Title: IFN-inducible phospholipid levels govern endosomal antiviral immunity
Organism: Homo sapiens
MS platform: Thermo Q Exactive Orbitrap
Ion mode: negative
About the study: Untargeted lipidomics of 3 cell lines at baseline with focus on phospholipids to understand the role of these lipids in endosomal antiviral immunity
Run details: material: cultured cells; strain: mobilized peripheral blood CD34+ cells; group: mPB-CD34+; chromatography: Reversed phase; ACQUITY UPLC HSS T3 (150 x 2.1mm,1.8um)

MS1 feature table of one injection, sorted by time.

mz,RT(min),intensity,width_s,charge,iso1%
895.661,14.18,1.8e4,238,-,-
699.443,14.18,9.6e3,94,-,-
717.574,14.18,8.6e3,10,-,-
723.453,14.18,7.6e3,39,-,-
595.545,14.20,2.3e4,6,-,-
420.325,14.20,9.6e3,52,-,-
709.533,14.20,8.9e3,21,-,-
405.225,14.20,8.0e3,6,-,-
183.005,14.20,7.7e3,15,-,-
937.707,14.22,2.1e4,209,-,-
846.622,14.22,1.1e4,36,-,-
761.385,14.22,1.1e4,28,-,-
426.138,14.22,1.0e4,81,-,-
559.310,14.22,8.7e3,33,-,-
794.551,14.22,7.8e3,11,-,-
843.655,14.25,2.6e4,199,-,-
685.614,14.25,2.3e4,10,1,50
668.624,14.25,1.7e4,10,-,-
886.583,14.25,1.5e4,35,-,-
409.147,14.25,1.4e4,167,-,-
980.683,14.25,1.1e4,135,-,-
536.168,14.25,9.4e3,49,-,-
495.444,14.27,2.1e4,7,-,-
882.583,14.27,2.0e4,238,-,-
847.587,14.27,1.9e4,32,-,-
393.286,14.27,1.8e4,251,-,-
578.216,14.27,1.2e4,127,-,-
185.082,14.27,1.1e4,26,-,-
225.927,14.27,9.7e3,33,-,-
756.468,14.27,9.2e3,68,-,-
893.685,14.27,8.7e3,29,-,-
703.417,14.27,8.2e3,22,-,-
237.951,14.29,1.4e4,130,-,-
765.582,14.29,1.0e4,56,-,-
769.562,14.32,1.4e4,25,-,-
900.596,14.32,1.2e4,36,-,-
795.554,14.32,1.1e4,15,1,66
239.130,14.32,7.4e3,8,-,-
850.644,14.32,6.6e3,10,-,-
419.322,14.34,3.3e4,326,-,-
